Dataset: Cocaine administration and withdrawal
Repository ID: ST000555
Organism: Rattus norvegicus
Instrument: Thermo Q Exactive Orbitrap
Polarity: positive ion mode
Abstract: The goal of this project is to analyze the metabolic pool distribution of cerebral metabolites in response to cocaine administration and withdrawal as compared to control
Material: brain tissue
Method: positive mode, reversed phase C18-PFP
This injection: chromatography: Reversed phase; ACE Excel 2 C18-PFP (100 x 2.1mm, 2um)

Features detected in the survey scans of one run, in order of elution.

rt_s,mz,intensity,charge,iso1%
176,655.1,2.2e6,-,-
176,675.8,8.5e5,-,-
176,901.0,4.0e5,1,12
176,540.8,3.4e5,-,-
176,375.2,1.7e5,1,21
176,820.2,1.6e5,1,46
176,900.5,4.9e5,-,-
176,855.8,2.6e5,-,-
177,244.0,1.0e7,1,13
177,246.1,9.6e6,1,10
177,642.0,3.6e5,-,-
177,855.4,2.0e5,1,31
177,513.9,1.8e5,-,-
177,488.6,1.7e5,-,-
177,440.8,1.6e5,-,-
177,441.8,1.5e5,1,23
177,877.6,2.7e6,-,-
177,585.5,6.1e5,-,-
177,876.9,3.5e5,-,-
177,648.7,2.9e5,1,21
177,196.0,2.7e5,-,-
177,197.1,2.2e5,-,-
177,647.6,2.1e5,-,-
177,749.8,2.1e5,-,-
177,740.6,2.0e5,-,-
178,702.4,2.6e6,-,-
178,432.3,4.2e5,1,18
178,599.0,3.2e5,-,-
179,599.6,3.1e6,-,-
179,798.9,1.4e6,-,-
179,479.8,6.4e5,1,7
179,612.5,2.0e5,1,46
179,724.1,2.2e5,-,-
179,638.3,2.3e5,1,35
179,591.7,1.9e5,1,35
179,546.9,1.8e5,-,-
180,909.6,1.7e5,-,-
180,682.9,1.2e6,-,-
180,708.9,7.1e5,1,9
180,546.5,4.9e5,1,13
180,909.9,3.4e5,-,-
180,531.9,2.6e5,1,25
180,910.5,2.2e5,-,-
180,600.8,1.6e5,-,-
181,794.9,1.9e5,-,-
181,596.1,9.9e5,-,-
181,709.2,2.5e5,1,24
181,708.5,2.0e5,-,-
181,729.1,9.7e5,-,-
181,583.6,4.5e5,-,-
181,786.5,2.8e5,-,-
181,971.6,2.3e5,-,-
181,595.3,2.1e5,-,-
181,476.9,1.9e5,-,-
182,214.1,2.5e5,1,20
182,590.3,2.4e5,-,-
182,743.8,3.9e5,1,25
182,728.7,3.4e5,-,-
182,905.1,1.7e5,1,49
182,237.1,1.6e5,1,17
183,679.3,6.2e5,1,6
183,558.2,5.3e5,1,7
183,543.6,2.0e5,1,16
183,603.2,1.8e5,-,-
183,743.3,1.7e5,-,-
183,754.5,3.1e6,-,-
183,603.8,1.7e6,-,-
183,679.5,4.6e5,1,8
183,753.8,3.4e5,-,-
183,673.5,1.6e5,-,-
184,767.5,1.3e6,-,-
184,639.8,5.7e5,-,-
184,548.6,1.5e5,-,-
184,771.0,1.7e6,-,-
184,959.2,4.1e5,-,-
184,617.0,3.9e5,1,20
184,641.5,3.3e5,1,19
185,719.8,1.9e5,1,30
185,770.2,1.6e5,-,-
185,736.2,8.1e5,-,-
185,589.1,3.0e5,-,-
185,476.3,4.6e5,1,26
185,981.3,3.0e5,-,-
185,742.0,2.2e5,-,-
186,761.5,2.4e6,-,-
186,651.1,2.3e5,-,-
187,609.4,1.6e6,-,-
187,813.5,1.1e6,-,-
187,760.9,4.4e5,-,-
187,753.2,2.0e5,-,-
187,753.7,2.3e5,-,-
188,160.2,7.2e5,1,12
188,96.0,2.8e5,-,-
188,376.1,2.5e5,1,21
188,684.4,3.8e5,1,11
188,727.1,2.2e5,-,-
188,855.5,1.8e5,1,43
189,234.1,2.7e6,1,12
189,217.1,1.6e6,1,11
189,757.9,1.0e6,-,-
189,139.2,6.3e5,1,12
189,662.7,4.7e5,-,-
189,855.1,3.3e5,1,23
189,267.1,3.1e5,1,16
189,810.8,2.9e5,1,33
189,239.2,1.9e5,1,13
189,606.5,4.5e5,1,11
189,757.1,1.7e5,-,-
189,824.1,1.5e5,1,26
189,694.8,1.8e5,1,27
190,752.1,4.5e5,1,22
190,597.0,3.4e5,-,-
190,716.3,8.3e5,-,-
190,895.1,8.0e5,1,9
191,720.1,5.6e5,-,-
191,959.6,2.5e5,1,44
192,520.3,4.0e5,1,25
192,815.5,1.6e5,1,32
193,721.9,6.9e5,-,-
193,601.7,3.0e5,1,10
193,901.8,2.9e5,-,-
193,902.2,6.0e5,-,-
194,236.1,4.9e5,1,14
194,762.8,2.7e5,1,37
194,159.1,1.6e5,-,-
194,763.3,2.5e5,-,-
195,898.7,3.5e5,-,-
195,599.3,1.6e5,-,-
195,718.9,3.3e5,-,-
196,791.1,3.2e5,-,-
196,994.7,2.9e5,-,-
196,633.1,2.0e5,-,-
198,741.1,5.3e5,1,19
198,192.1,1.8e5,-,-
198,564.3,3.1e5,1,27
198,247.9,1.5e5,1,16
199,798.1,3.0e5,-,-
199,638.7,2.5e5,1,10
199,798.4,3.9e5,-,-
200,753.1,2.0e5,1,30
200,794.5,1.6e5,1,16
200,95.7,1.8e5,-,-
201,151.2,2.1e6,1,16
201,150.2,2.0e5,-,-
203,608.4,2.8e5,1,29
203,760.1,2.0e5,1,36
203,313.1,1.6e5,1,27
204,760.7,1.7e5,-,-
204,817.7,3.5e5,-,-
205,817.2,3.0e5,1,37
206,453.4,4.1e5,1,28
206,475.4,1.9e5,1,28
207,470.0,5.3e5,1,24
207,247.1,2.0e5,1,19
208,130.2,1.5e5,-,-
209,335.3,2.0e5,1,10
209,849.7,1.8e5,-,-
209,850.1,2.9e5,-,-
210,182.2,2.6e6,1,13
210,199.0,2.0e6,1,15
210,377.6,6.9e5,1,30
210,361.9,4.7e5,1,25
210,767.0,2.6e5,1,58
210,595.0,2.3e5,-,-
210,204.2,1.8e5,-,-
210,383.9,1.8e5,1,23
210,597.8,1.6e5,-,-
210,657.8,1.5e5,1,26
210,181.2,9.4e6,-,-
210,198.0,8.0e6,-,-
210,180.3,1.2e6,-,-
210,360.7,9.5e5,-,-
210,203.1,7.2e5,-,-
210,737.7,5.8e5,1,11
210,135.2,4.2e5,-,-
210,382.9,3.4e5,-,-
210,595.9,2.0e5,-,-
210,359.7,1.9e5,-,-
210,594.0,1.6e5,-,-
210,708.4,1.5e5,-,-
211,197.3,1.2e6,-,-
211,596.9,1.6e5,-,-
211,96.0,3.0e5,-,-
213,357.3,3.0e5,-,-
213,389.3,1.6e5,-,-
216,853.1,1.7e5,1,35
217,379.3,3.6e5,-,-
217,920.7,1.7e5,-,-
217,828.7,1.5e5,-,-
221,401.4,3.5e5,1,10
222,280.2,2.2e5,1,22
222,901.6,2.0e5,1,25
224,168.1,1.8e5,-,-
224,150.1,6.3e6,-,-
224,151.2,1.4e6,1,12
224,299.0,6.7e5,-,-
224,181.9,5.2e5,-,-
224,300.0,3.5e5,1,21
224,172.1,2.0e5,-,-
224,183.0,1.5e5,-,-
224,167.0,6.1e5,-,-
224,149.3,4.3e5,-,-
224,423.3,2.4e5,-,-
225,96.1,2.8e5,-,-
225,916.6,3.3e5,1,27
226,180.1,7.8e5,-,-
226,163.2,2.4e5,-,-
227,445.3,3.5e5,-,-
228,883.6,2.2e5,1,18
229,171.2,2.2e6,1,12
229,243.1,4.3e5,1,19
229,340.9,2.1e5,1,26
231,467.4,2.8e5,1,8
233,489.4,2.9e5,-,-
233,603.0,8.0e5,-,-
233,319.0,6.7e5,-,-
233,301.2,6.4e5,-,-
233,603.9,5.9e5,1,52
233,302.2,4.1e5,1,32
233,320.0,4.0e5,1,33
233,318.2,2.8e5,-,-
233,602.1,2.4e5,-,-
233,625.0,1.8e5,-,-
234,300.3,1.6e5,-,-
234,196.0,3.2e5,-,-
236,511.4,2.3e5,-,-
237,147.0,1.5e5,-,-
238,96.8,1.9e6,1,3
238,212.1,2.0e5,-,-
238,533.4,2.5e5,-,-
239,220.0,1.7e5,1,20
241,555.5,3.2e5,-,-
241,95.6,1.7e5,-,-
241,366.3,1.3e6,1,23
242,768.4,2.0e5,1,31
242,95.9,2.3e5,-,-
243,577.4,1.5e5,-,-
244,957.3,1.9e5,1,34
247,621.6,2.3e5,-,-
247,139.2,3.3e5,1,11
248,212.1,5.6e5,-,-
248,840.8,4.3e5,-,-
248,846.8,3.0e5,1,51
248,846.1,2.5e5,-,-
248,195.2,2.4e5,-,-
248,213.1,1.6e5,1,19
248,841.5,1.7e5,1,30
248,916.2,1.5e5,1,34
248,908.7,1.1e6,1,13
248,913.7,2.1e5,1,44
249,873.6,2.5e5,1,78
249,879.4,2.0e5,1,29
250,449.9,1.5e5,1,21
252,464.5,1.8e5,-,-
252,811.6,3.6e5,-,-
252,805.7,1.6e5,-,-
253,479.2,2.3e5,-,-
254,869.9,2.0e5,-,-
254,864.7,1.7e5,1,16
254,938.0,1.6e5,-,-
254,932.3,5.0e5,-,-
254,939.9,1.9e5,1,34
255,493.9,2.1e5,-,-
255,999.6,2.1e5,-,-
256,508.6,2.2e5,-,-
258,523.2,2.9e5,-,-
258,95.8,2.5e5,-,-
258,917.0,2.0e5,-,-
258,977.7,2.2e5,-,-
258,972.1,1.8e5,1,24
259,538.0,2.1e5,1,50
259,198.1,2.0e5,-,-
260,552.5,2.9e5,-,-
262,567.2,2.4e5,-,-
263,581.9,2.0e5,-,-
264,596.5,1.5e5,-,-
264,976.4,1.5e5,1,86
264,982.4,2.0e5,-,-
268,96.0,3.8e5,-,-
270,866.3,1.7e5,-,-
270,865.6,1.7e5,-,-
270,242.0,2.2e6,1,14
271,225.2,8.7e5,-,-
271,256.8,2.4e5,1,16
271,256.1,1.6e5,-,-
272,226.1,1.0e6,-,-
272,209.2,4.0e5,-,-
272,199.2,3.8e5,1,24
272,227.1,3.5e5,1,18
273,96.0,2.4e5,-,-
276,408.3,1.6e5,1,21
283,95.9,3.3e5,-,-
284,256.0,2.7e5,1,20
284,239.2,1.8e5,1,18
285,158.2,5.6e5,1,8
288,905.2,1.8e5,-,-
288,279.2,2.1e5,1,18
290,95.9,2.2e5,-,-
291,946.3,3.2e5,1,31
291,923.0,2.7e5,1,62
291,969.3,2.2e5,1,49
291,910.6,2.1e5,-,-
291,914.6,1.8e5,-,-
291,958.4,1.5e5,-,-
291,984.1,1.5e5,-,-
291,961.5,4.6e5,-,-
291,991.9,3.7e5,-,-
291,935.3,2.5e5,1,54
291,934.2,2.4e5,-,-
291,853.7,2.3e5,-,-
291,888.2,2.1e5,-,-
291,952.7,2.0e5,1,86
291,850.4,1.8e5,-,-
291,960.3,1.7e5,1,87
291,988.7,1.6e5,1,58
292,943.8,1.8e5,1,81
292,954.7,1.7e5,1,55
292,941.6,1.6e5,-,-
292,964.9,1.5e5,-,-
292,803.3,2.1e5,-,-
292,781.1,2.0e5,1,14
292,827.1,2.0e5,1,57
292,878.2,1.5e5,-,-
293,225.3,5.1e5,1,15
293,852.2,3.1e5,-,-
293,878.7,2.7e5,-,-
293,937.2,2.4e5,1,50
294,906.8,1.8e5,-,-
296,374.8,1.7e5,1,25
297,945.9,2.1e5,-,-
298,209.2,6.8e5,1,13
300,468.2,3.3e5,1,28
300,473.4,1.5e5,1,26
304,330.0,2.1e5,-,-
305,306.2,6.6e6,1,16
305,289.0,1.4e6,1,13
305,311.2,6.7e5,1,19
306,400.4,1.5e5,1,26
307,341.9,3.7e5,1,20
307,540.2,3.4e5,1,33
307,325.0,1.5e5,-,-
308,246.1,2.4e5,1,25
308,229.1,2.0e5,1,23
309,260.0,1.6e5,1,29
310,354.3,2.0e5,1,26
310,359.3,1.6e5,-,-
310,324.4,1.6e6,1,25
310,323.5,3.1e5,-,-
310,346.3,1.8e5,-,-
311,332.1,3.6e5,1,21
311,337.3,2.2e5,1,22
312,612.2,2.4e5,1,30
312,96.1,2.4e5,-,-
312,198.8,2.3e5,-,-
314,102.2,3.5e5,1,12
316,378.2,1.8e7,1,20
316,361.0,5.6e6,1,20
316,383.4,2.4e6,1,23
316,329.9,3.0e5,1,24
316,461.2,1.7e5,1,28
316,313.0,1.5e5,-,-
316,335.2,1.5e5,1,23
316,279.1,4.7e5,1,15
316,334.1,3.2e5,-,-
316,339.3,1.6e5,-,-
316,301.2,1.6e5,1,21
317,272.0,1.6e5,-,-
320,290.1,2.2e5,1,23
320,206.2,1.6e5,1,22
321,87.1,4.7e5,-,-
322,304.1,1.6e5,1,24
323,450.2,1.8e7,1,25
323,433.1,6.3e6,1,22
323,455.4,4.1e6,1,27
323,236.4,1.9e5,-,-
323,533.4,1.7e5,1,49
324,492.1,2.3e5,1,39
328,394.2,3.5e5,1,27
329,522.3,1.6e7,1,24
329,505.2,3.8e6,1,29
329,527.5,3.4e6,1,30
329,504.5,3.6e5,-,-
329,564.1,2.2e5,1,31
330,281.2,1.6e5,-,-
330,280.2,1.5e5,-,-
330,370.1,2.9e5,1,22
331,661.3,1.6e5,1,38
332,680.2,1.9e5,1,45
332,346.1,2.5e5,1,26
333,401.4,2.5e5,1,29
334,396.1,6.9e5,1,24
335,594.3,1.2e7,1,31
335,599.5,3.4e6,1,32
335,577.2,1.8e6,1,38
335,480.3,3.7e5,1,23
335,576.6,3.3e5,-,-
335,320.2,2.4e5,1,21
335,325.3,1.8e5,1,28
335,372.2,6.8e5,1,25
335,377.3,1.7e5,-,-
